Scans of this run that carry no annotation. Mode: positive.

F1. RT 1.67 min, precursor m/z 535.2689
535.2722 = 1.000
518.2749 = 0.021
494.1466 = 0.020
432.9612 = 0.026
419.2406 = 0.014
414.9589 = 0.097
324.9589 = 0.037
274.9724 = 0.011
256.9653 = 0.051
183.0555 = 0.009
183.0351 = 0.009
59.0636 = 0.214

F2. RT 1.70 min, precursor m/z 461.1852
461.1872 = 1.000
433.1616 = 0.424
433.1468 = 0.346
417.0913 = 0.044
405.1839 = 0.044
405.1513 = 0.066
405.1314 = 0.066
401.1575 = 0.131
401.1481 = 0.084
401.1379 = 0.044
377.0923 = 0.211
356.8993 = 0.041
341.1277 = 0.121
321.0196 = 0.224
300.2302 = 0.075
299.2002 = 0.207
281.1778 = 0.235
279.1117 = 0.055
245.0008 = 0.102
223.0684 = 0.065
223.0500 = 0.041
147.1161 = 0.079

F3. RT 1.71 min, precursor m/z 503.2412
503.2430 = 1.000
421.0234 = 0.126
420.9858 = 0.032
420.9651 = 0.420
397.1601 = 0.031
383.1453 = 0.060
360.8751 = 0.204
341.2372 = 0.114
338.9621 = 0.226
293.0981 = 0.053
262.9745 = 0.050
256.9625 = 0.099
119.0856 = 0.330
119.0484 = 0.067
105.0729 = 0.100
89.1133 = 0.116
77.0519 = 0.013
67.0580 = 0.038
59.0711 = 0.071
59.0617 = 0.154

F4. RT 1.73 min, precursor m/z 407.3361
407.3335 = 1.000
372.2753 = 0.137
347.2047 = 0.264
339.3041 = 0.065
325.1626 = 0.128
302.9324 = 0.185
298.0863 = 0.978
282.0433 = 0.535
239.1548 = 0.383
239.1405 = 0.055
224.0602 = 0.106
222.8798 = 0.053
215.0764 = 0.104
207.0250 = 0.102
133.0871 = 0.327

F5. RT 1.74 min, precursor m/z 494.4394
494.4421 = 0.059
477.3086 = 0.023
477.2160 = 0.842
435.2666 = 0.045
435.1674 = 1.000
417.1567 = 0.065
379.1081 = 0.094
350.2383 = 0.033
328.2498 = 0.019
271.0495 = 0.018
229.0013 = 0.615
210.9927 = 0.016
198.9928 = 0.015
183.0407 = 0.167
165.0296 = 0.136
147.0241 = 0.056
117.0111 = 0.040
88.1135 = 0.088
83.0547 = 0.016

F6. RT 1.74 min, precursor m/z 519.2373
519.2339 = 0.799
470.2623 = 1.000
416.2184 = 0.177
263.1371 = 0.056
263.1222 = 0.084
256.9659 = 0.083
135.0826 = 0.020
120.0885 = 0.133
119.0859 = 0.161
87.0820 = 0.065
59.0641 = 0.212

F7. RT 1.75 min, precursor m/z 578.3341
578.3398 = 1.000
435.1852 = 0.069
435.1682 = 0.023
147.0570 = 0.013
119.1055 = 0.024
119.0870 = 0.060
102.1293 = 0.331
88.1126 = 0.379

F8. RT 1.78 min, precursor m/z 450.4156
450.4200 = 0.309
433.2197 = 0.034
433.1806 = 0.172
433.1533 = 1.000
377.1587 = 0.032
266.9973 = 0.108
88.1126 = 0.885
59.0627 = 0.125

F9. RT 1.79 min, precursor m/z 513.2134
513.2150 = 0.524
496.1487 = 0.010
457.1499 = 1.000
393.1742 = 0.026
392.9327 = 0.018
328.1985 = 0.019
327.1957 = 0.032
250.9839 = 0.127
186.0752 = 0.020
184.0747 = 0.022
177.1156 = 0.014
133.0866 = 0.019

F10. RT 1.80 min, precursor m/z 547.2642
547.2565 = 1.000
530.2686 = 0.179
467.4170 = 0.202
450.3832 = 0.049
435.1694 = 0.478
421.0045 = 0.144
417.1545 = 0.095
413.2139 = 0.095
413.1918 = 0.569
378.9767 = 0.091
361.0989 = 0.133
279.1249 = 0.221
229.0033 = 0.176
183.0452 = 0.221
133.0820 = 0.045
133.0661 = 0.027
129.0567 = 0.132
119.0898 = 0.237
113.1059 = 0.074
113.0957 = 0.149

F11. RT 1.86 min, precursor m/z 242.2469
242.2472 = 1.000
141.0064 = 0.037
99.9800 = 0.103
98.9749 = 0.204
81.0713 = 0.028
57.0719 = 0.024

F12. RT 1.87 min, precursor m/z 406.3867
406.3813 = 0.476
389.1271 = 0.261
389.1076 = 0.149
371.3049 = 0.036
371.2805 = 0.109
371.2451 = 0.109
281.0407 = 0.095
223.0573 = 0.127
207.0381 = 0.122
207.0299 = 0.095
149.0410 = 0.207
95.0845 = 0.055
88.1127 = 1.000

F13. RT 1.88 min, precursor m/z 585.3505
585.3553 = 1.000
532.3309 = 0.024
505.1644 = 0.024
473.2807 = 0.069
473.2408 = 0.069
171.1499 = 0.069
113.0950 = 0.119
59.0631 = 0.374
58.9950 = 0.008

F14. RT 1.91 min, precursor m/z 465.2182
331.1459 = 0.582
313.1311 = 0.056
299.1138 = 0.085
281.1104 = 0.193
259.0121 = 0.098
237.1666 = 0.250
236.1575 = 0.048
235.1480 = 1.000
225.0656 = 0.041
223.1492 = 0.066
220.1251 = 0.364
213.0536 = 0.050
209.1319 = 0.029
207.1141 = 0.060
197.0771 = 0.136
195.0408 = 0.022
167.0654 = 0.038
165.0462 = 0.049
143.0854 = 0.044
131.0961 = 0.027
131.0845 = 0.053
119.0867 = 0.089

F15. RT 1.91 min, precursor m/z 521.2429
521.2478 = 0.469
510.3883 = 0.056
510.3666 = 0.486
510.3473 = 1.000
492.3414 = 0.662
473.2609 = 0.971
465.1841 = 0.605
409.1720 = 0.266
377.2647 = 0.048
356.9615 = 0.093
355.2756 = 0.093
327.2895 = 0.030
327.2474 = 0.059
259.0154 = 0.599
259.0048 = 0.079
213.0508 = 0.187
195.0428 = 0.172
184.0714 = 0.545
125.0022 = 0.037
104.1059 = 0.340
57.0700 = 0.025

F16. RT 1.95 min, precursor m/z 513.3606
513.3645 = 0.959
510.3563 = 0.032
495.3477 = 0.035
457.2971 = 0.011
457.1515 = 1.000
393.1865 = 0.012
187.0820 = 0.016
186.0778 = 0.068
185.0740 = 0.044
184.0732 = 0.105
105.1097 = 0.015
104.1078 = 0.027

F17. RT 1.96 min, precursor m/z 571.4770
569.6353 = 0.047
554.4347 = 0.231
541.3244 = 0.024
540.3210 = 0.040
513.3675 = 0.043
372.2310 = 1.000
371.2264 = 0.488
328.2067 = 0.042
327.2003 = 0.059
284.1832 = 0.024
283.1733 = 0.036
265.1642 = 0.023
222.1422 = 0.023
221.1387 = 0.050
178.1150 = 0.055
177.1128 = 0.178
134.0893 = 0.096
133.0857 = 0.303
90.0640 = 0.029
89.0611 = 0.157

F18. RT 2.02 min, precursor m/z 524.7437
517.3726 = 0.043
516.3643 = 1.000
474.2640 = 0.010
473.2666 = 0.319
457.2913 = 0.334
451.2463 = 0.030
451.1564 = 0.030
413.2630 = 0.029
327.2919 = 0.098
327.1967 = 0.068
297.2367 = 0.024
198.0880 = 0.097
184.0722 = 0.125
161.0205 = 0.030
146.9819 = 0.017
104.1080 = 0.094
87.0451 = 0.042
59.0628 = 0.051

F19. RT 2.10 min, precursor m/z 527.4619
510.4076 = 0.388
510.1871 = 0.759
471.1104 = 0.065
454.1252 = 0.230
453.1201 = 0.052
398.0601 = 0.051
328.2046 = 1.000
327.2003 = 0.965
284.1790 = 0.031
283.1771 = 0.048
240.1516 = 0.028
239.1489 = 0.035
224.0553 = 0.044
223.0514 = 0.047
222.1389 = 0.025
221.1366 = 0.053
178.1151 = 0.069
177.1118 = 0.182
134.0893 = 0.114
133.0858 = 0.381
90.0636 = 0.042
89.0607 = 0.213

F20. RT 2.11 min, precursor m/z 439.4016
422.3575 = 0.725
421.3438 = 0.015
256.9764 = 0.014
241.2863 = 0.015
240.1535 = 0.774
239.1491 = 1.000
221.1357 = 0.015
214.9524 = 0.010
196.1268 = 0.025
195.1255 = 0.037
178.1144 = 0.041
177.1107 = 0.089
152.1011 = 0.011
151.0967 = 0.036
134.0892 = 0.094
133.0853 = 0.311
90.0645 = 0.042
89.0600 = 0.219

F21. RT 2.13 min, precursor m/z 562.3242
545.2798 = 0.140
531.3084 = 0.058
531.2719 = 1.000
411.1813 = 0.061
397.2026 = 0.160
313.1273 = 0.053
307.1126 = 0.018
263.1392 = 0.081
263.1220 = 0.081
199.1103 = 0.042
135.0802 = 0.023
133.0623 = 0.064
119.0856 = 0.425
105.0706 = 0.031
74.0988 = 0.110

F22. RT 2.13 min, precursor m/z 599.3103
599.3107 = 1.000
531.2750 = 0.721
526.3057 = 0.030
470.2288 = 0.043
411.1700 = 0.040
397.2095 = 0.074
397.1922 = 0.056
307.1126 = 0.034
279.1144 = 0.027
263.1274 = 0.082
261.1078 = 0.021
253.1599 = 0.010
237.1628 = 0.010
235.1447 = 0.010
219.1722 = 0.075
217.1532 = 0.010
135.0783 = 0.013
133.0661 = 0.064
119.0859 = 0.185
111.0931 = 0.031
111.0493 = 0.014
69.0467 = 0.113

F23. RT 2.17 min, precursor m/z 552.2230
552.2264 = 0.010
535.2871 = 0.036
529.2087 = 0.062
511.1970 = 0.944
473.1433 = 0.118
455.1342 = 1.000
453.6873 = 0.010
263.1162 = 0.019
120.0900 = 0.010

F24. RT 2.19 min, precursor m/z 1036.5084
1036.5089 = 0.298
548.2997 = 0.461
547.2693 = 0.012
531.2729 = 1.000
489.2172 = 0.012
411.1800 = 0.030
397.1986 = 0.060
307.1167 = 0.021
263.1276 = 0.016
133.0652 = 0.012
119.0849 = 0.034

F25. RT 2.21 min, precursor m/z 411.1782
411.1775 = 1.000
370.1917 = 0.066
351.1786 = 0.026
328.1733 = 0.041
327.0787 = 0.062
310.1679 = 0.564
308.1496 = 0.012
277.1171 = 0.034
154.0527 = 0.008
133.0654 = 0.458
119.0815 = 0.022
105.0705 = 0.042
83.0541 = 0.021

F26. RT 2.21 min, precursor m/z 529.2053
512.2210 = 0.164
512.1923 = 0.164
473.2096 = 0.157
473.1605 = 0.472
417.1491 = 0.591
133.0658 = 0.083
128.9491 = 0.328
113.0995 = 1.000
59.0638 = 0.371

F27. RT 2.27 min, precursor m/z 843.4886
843.4938 = 0.103
783.4150 = 0.095
783.3182 = 0.107
588.3763 = 0.031
587.3069 = 0.041
587.1958 = 0.010
587.1684 = 0.010
355.2812 = 1.000

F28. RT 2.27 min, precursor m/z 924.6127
866.5947 = 0.097
865.6228 = 0.023
864.6099 = 0.058
847.5710 = 0.035
548.3046 = 0.019
531.2811 = 0.070
394.3530 = 1.000
377.3258 = 0.717
195.1221 = 0.337
177.1108 = 0.016

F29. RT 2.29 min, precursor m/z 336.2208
319.2723 = 0.029
313.2047 = 0.489
295.1940 = 1.000
115.0716 = 0.026
56.9672 = 0.028

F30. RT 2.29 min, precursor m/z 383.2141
353.1881 = 0.055
341.1980 = 0.090
327.1360 = 0.168
323.1740 = 0.176
301.2113 = 1.000
215.0860 = 0.065
211.0544 = 0.140
195.0443 = 0.041
195.0382 = 0.055
159.0195 = 0.154
147.1150 = 0.107
147.0807 = 0.409
143.0828 = 0.035
119.0853 = 0.502
91.0534 = 0.075
83.0515 = 0.277
57.0731 = 0.044
55.0601 = 0.109

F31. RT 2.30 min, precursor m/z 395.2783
395.2783 = 1.000
378.3264 = 0.410
377.3273 = 0.045
377.2916 = 0.045
377.2001 = 0.051
372.2289 = 0.079
372.2057 = 0.073
354.2312 = 0.167
354.1982 = 0.136
353.9391 = 0.033
335.1885 = 0.160
335.1159 = 0.086
313.2086 = 0.062
313.1672 = 0.255
295.1929 = 0.231
196.1221 = 0.169
195.1223 = 0.343
170.9928 = 0.076
151.0910 = 0.022
133.0859 = 0.082
98.9818 = 0.023
89.0635 = 0.069

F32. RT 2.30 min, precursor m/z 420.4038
420.4051 = 0.745
403.3202 = 0.222
403.1806 = 0.148
385.3473 = 0.072
371.0976 = 0.249
355.0705 = 0.414
355.0552 = 0.104
335.1866 = 0.152
335.1546 = 0.101
325.0437 = 0.399
319.1740 = 0.247
312.9961 = 0.189
306.2120 = 0.065
301.2148 = 0.224
299.1942 = 0.159
281.0571 = 0.185
268.9780 = 0.121
266.9927 = 0.060
237.0846 = 0.057
171.1421 = 0.145
171.1343 = 0.093
88.1136 = 1.000

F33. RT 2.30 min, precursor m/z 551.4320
551.4286 = 0.538
534.2903 = 1.000
414.2061 = 0.081
414.1927 = 0.096
413.2013 = 0.095
331.2213 = 0.039
313.2032 = 0.197
310.1424 = 0.041
310.1307 = 0.029
295.1946 = 0.548
279.1342 = 0.031
238.1679 = 0.115
237.1861 = 0.021
237.1628 = 0.091
236.1554 = 0.061
235.1505 = 0.026
136.0796 = 0.035
135.0794 = 0.064
134.0694 = 0.027
133.0638 = 0.045
120.0885 = 0.090
119.0852 = 0.263

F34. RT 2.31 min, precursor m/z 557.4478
557.4501 = 0.176
540.3361 = 0.021
540.1898 = 0.026
499.2848 = 0.010
497.2591 = 0.010
497.1946 = 0.017
471.2286 = 0.026
455.2126 = 0.034
437.2065 = 0.057
395.1935 = 0.024
374.1006 = 0.018
301.2111 = 1.000
300.2595 = 0.024
59.0635 = 0.042

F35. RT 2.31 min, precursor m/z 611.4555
611.4516 = 0.291
569.4672 = 0.070
569.4477 = 0.081
553.2544 = 0.057
551.4354 = 1.000
373.2371 = 0.040
373.2171 = 0.030
355.2321 = 0.049
355.2177 = 0.156
354.2264 = 0.061
331.2113 = 0.066
314.2022 = 0.018
313.2044 = 0.356
301.2104 = 0.018
296.1978 = 0.018
295.1957 = 0.964

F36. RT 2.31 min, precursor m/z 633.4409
592.4415 = 0.019
591.4329 = 0.332
573.4123 = 1.000
573.2977 = 0.032
573.2251 = 0.051
571.6086 = 0.019
551.4450 = 0.019
513.1832 = 0.046
471.2025 = 0.023
471.1888 = 0.040
469.1327 = 0.017
453.1721 = 0.072
395.2118 = 0.040
377.1969 = 0.180
355.2795 = 0.108
103.1366 = 0.016

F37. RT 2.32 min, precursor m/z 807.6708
807.6705 = 0.577
765.4059 = 0.034
763.4451 = 0.067
747.3956 = 0.100
747.3666 = 0.199
649.4048 = 0.217
569.4384 = 0.058
551.4346 = 1.000
431.1013 = 0.076
313.2076 = 0.129
295.1917 = 0.308
295.1758 = 0.042

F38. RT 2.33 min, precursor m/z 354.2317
354.2299 = 0.247
337.2772 = 0.054
337.2495 = 0.045
331.2156 = 0.027
319.2622 = 0.035
313.2057 = 0.350
296.1917 = 0.033
295.1930 = 1.000
276.9307 = 0.032
271.9376 = 0.021
175.1329 = 0.045
123.1190 = 0.011
98.9795 = 0.014
87.0447 = 0.015
83.0849 = 0.018
59.0636 = 0.011
59.0514 = 0.011

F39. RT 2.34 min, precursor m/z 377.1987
377.1971 = 0.354
342.2386 = 0.029
335.0319 = 0.014
334.9921 = 0.032
317.1902 = 0.020
317.0334 = 0.045
317.0042 = 0.041
316.9777 = 0.034
313.2017 = 0.108
295.1941 = 0.161
292.9869 = 0.023
274.9747 = 0.246
256.9656 = 1.000
235.1416 = 0.012
214.9534 = 0.031
187.9168 = 0.013
172.9405 = 0.013
98.9748 = 0.044

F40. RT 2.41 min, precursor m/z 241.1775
200.0679 = 0.018
200.0552 = 0.028
200.0244 = 0.126
198.9915 = 0.034
198.9815 = 0.031
185.1199 = 0.018
181.0295 = 0.035
180.9779 = 0.165
177.0458 = 0.041
177.0088 = 0.064
159.0323 = 0.103
158.9953 = 0.206
158.0168 = 0.022
140.0016 = 0.491
121.1053 = 0.019
116.9878 = 0.056
102.9724 = 0.018
98.9759 = 1.000
71.9526 = 0.031
69.0727 = 0.025
56.9694 = 0.018
54.9899 = 0.027

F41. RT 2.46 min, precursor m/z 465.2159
465.2208 = 0.078
378.9547 = 0.063
361.2015 = 0.046
331.1441 = 0.800
299.1161 = 0.028
281.1212 = 0.041
281.1034 = 0.054
259.0106 = 0.039
237.1771 = 0.075
237.1619 = 0.268
236.1283 = 0.037
235.1480 = 1.000
225.0672 = 0.073
225.0553 = 0.036
223.1489 = 0.216
222.1406 = 0.072
221.1407 = 0.036
220.1230 = 0.408
212.9384 = 0.035
205.1004 = 0.046
197.0720 = 0.088
119.0832 = 0.079

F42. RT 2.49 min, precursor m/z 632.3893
632.3900 = 1.000
299.2686 = 0.020
219.1754 = 0.034
102.1300 = 0.211
88.1183 = 0.033

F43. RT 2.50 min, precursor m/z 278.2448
278.2476 = 0.993
261.2362 = 0.140
261.1360 = 0.017
218.0704 = 0.144
218.0532 = 0.040
218.0361 = 0.232
176.0189 = 0.043
158.0121 = 1.000
116.9870 = 0.035
104.9944 = 0.022
98.9761 = 0.579
71.9527 = 0.037

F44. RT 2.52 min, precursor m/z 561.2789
561.2842 = 1.000
525.8958 = 0.021
500.9519 = 0.028
491.2050 = 0.028
479.1981 = 0.014
479.1780 = 0.007
458.9879 = 0.027
456.9250 = 0.027
59.0635 = 0.124

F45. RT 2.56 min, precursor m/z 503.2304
503.2293 = 1.000
442.9764 = 0.030
433.1550 = 0.489
433.1268 = 0.030
421.2256 = 0.059
420.9766 = 0.541
398.9815 = 0.029
377.1137 = 0.084
377.0900 = 0.838
338.9651 = 0.168
328.2509 = 0.182
327.2627 = 0.104
321.0510 = 0.129
321.0281 = 0.588
256.9668 = 0.115
256.9589 = 0.069
241.0670 = 0.156
214.9562 = 0.084
147.0209 = 0.186

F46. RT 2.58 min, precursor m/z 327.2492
309.2132 = 1.000
251.0459 = 0.265
228.0959 = 0.169
215.0242 = 0.518
152.0633 = 0.183
137.0224 = 0.084
127.1143 = 0.335
105.0323 = 0.152
98.9890 = 0.148
88.1119 = 0.035
77.0422 = 0.098
59.0634 = 0.200
57.0741 = 0.333

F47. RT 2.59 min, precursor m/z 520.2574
520.2631 = 0.284
503.2718 = 0.018
503.2289 = 0.777
433.1774 = 0.017
433.1540 = 0.365
399.9770 = 0.016
377.0901 = 1.000
321.0483 = 0.043
321.0328 = 0.252
254.9865 = 0.051
175.0150 = 0.052
147.0246 = 0.053

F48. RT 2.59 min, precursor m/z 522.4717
522.4694 = 1.000
505.2605 = 0.111
505.2336 = 0.167
328.2706 = 0.045
328.2476 = 0.135
88.1127 = 0.635

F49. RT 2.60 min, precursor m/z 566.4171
566.4154 = 0.658
525.2139 = 0.019
510.3527 = 1.000
492.3460 = 0.132
219.1770 = 0.025
184.0709 = 0.262
104.1081 = 0.046

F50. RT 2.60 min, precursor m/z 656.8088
656.8105 = 0.075
654.3295 = 0.045
640.3079 = 0.015
639.3098 = 1.000
638.3081 = 0.029
637.3039 = 0.419
583.2460 = 0.409
582.2439 = 0.091
581.2401 = 0.134
527.1863 = 0.087
526.1830 = 0.042
525.1772 = 0.035
471.1248 = 0.012
469.1172 = 0.014
395.0902 = 0.013
394.0854 = 0.019
393.0835 = 0.017
339.0298 = 0.013
338.0273 = 0.026
337.0241 = 0.021

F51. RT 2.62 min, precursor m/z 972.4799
972.4781 = 0.205
654.3312 = 0.288
637.3036 = 1.000
581.2410 = 0.127
525.1790 = 0.016

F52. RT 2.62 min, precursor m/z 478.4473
355.2239 = 0.121
88.1141 = 1.000

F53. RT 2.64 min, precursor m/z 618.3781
618.3773 = 1.000
559.1771 = 0.017
531.2776 = 0.107
397.2024 = 0.007
119.0838 = 0.038
88.1128 = 0.316
88.0752 = 0.015

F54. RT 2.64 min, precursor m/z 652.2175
644.3143 = 0.128
643.3267 = 0.112
637.3064 = 0.016
635.2861 = 1.000
579.2211 = 0.045

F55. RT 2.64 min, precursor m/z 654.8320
638.3111 = 0.207
637.3032 = 1.000
635.2621 = 0.015
582.2468 = 0.072
581.2422 = 0.775
526.1832 = 0.013
525.1807 = 0.247
469.1176 = 0.051
393.0864 = 0.081
337.0247 = 0.085
239.0454 = 0.010

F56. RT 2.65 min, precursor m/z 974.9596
974.9553 = 0.770
966.4505 = 0.038
677.3036 = 0.013
659.2844 = 0.735
657.3419 = 0.012
656.3472 = 0.013
655.3326 = 0.030
654.3291 = 0.194
641.3148 = 0.015
640.3162 = 0.041
639.3105 = 0.098
638.3060 = 0.136
637.3036 = 1.000
584.2461 = 0.011
583.2389 = 0.017
582.2429 = 0.025
581.2401 = 0.130
525.1810 = 0.012

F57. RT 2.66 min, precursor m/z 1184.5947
1184.5975 = 0.431
654.3338 = 0.015
637.3049 = 0.044
548.2999 = 0.120
531.2740 = 1.000
411.1815 = 0.026
397.2013 = 0.043
307.1174 = 0.016
263.1250 = 0.015
119.0858 = 0.021

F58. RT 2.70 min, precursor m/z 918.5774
918.5727 = 0.748
637.3017 = 1.000
581.2413 = 0.218
525.1772 = 0.026
282.2797 = 0.033

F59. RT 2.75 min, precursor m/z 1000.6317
1000.6337 = 0.387
654.3295 = 0.011
637.3067 = 0.054
581.2417 = 0.057
525.1804 = 0.033
364.3408 = 1.000
363.1935 = 0.010
347.3153 = 0.477
151.0961 = 0.363
89.0628 = 0.012

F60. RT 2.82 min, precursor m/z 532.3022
530.5743 = 0.029
412.1863 = 0.100
412.1725 = 0.034
411.1815 = 0.056
398.2041 = 0.150
397.2050 = 0.071
308.1172 = 0.041
307.1188 = 0.061
264.1309 = 0.090
263.1276 = 0.105
262.1126 = 0.021
261.1141 = 0.021
244.1076 = 0.017
243.0987 = 0.018
238.1683 = 0.021
236.1517 = 0.027
235.1475 = 0.043
134.0684 = 0.062
133.0646 = 0.165
129.0538 = 0.017
120.0886 = 0.376
119.0858 = 1.000

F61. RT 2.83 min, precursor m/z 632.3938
632.3884 = 1.000
533.2845 = 0.112
533.2530 = 0.040
532.2958 = 0.009
532.2714 = 0.036
201.1220 = 0.011
119.0848 = 0.051
102.1283 = 0.653
101.1178 = 0.029
100.1108 = 0.019
60.0818 = 0.009

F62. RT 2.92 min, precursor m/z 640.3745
640.3740 = 1.000
605.3795 = 0.019
554.2621 = 0.018
543.0800 = 0.059
485.2485 = 0.022
333.8755 = 0.018
102.1281 = 0.370
88.1131 = 0.007
60.0856 = 0.016

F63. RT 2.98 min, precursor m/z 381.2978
381.2966 = 1.000
364.3125 = 0.093
363.3202 = 0.040
339.9725 = 0.067
321.0312 = 0.037
316.9627 = 0.062
316.9551 = 0.037
298.9550 = 0.105
298.0942 = 0.048
278.9712 = 0.128
278.9588 = 0.041
277.0023 = 0.035
260.9718 = 0.073
260.9549 = 0.290
260.9119 = 0.045
214.9916 = 0.041
214.9478 = 0.061
188.8991 = 0.038
176.9502 = 0.037
172.9427 = 0.199
104.9924 = 0.037
88.1105 = 0.039

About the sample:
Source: Homo sapiens
Material: vitreous body
Clinical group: proliferative diabetic retinopathy
Method: positive mode
Data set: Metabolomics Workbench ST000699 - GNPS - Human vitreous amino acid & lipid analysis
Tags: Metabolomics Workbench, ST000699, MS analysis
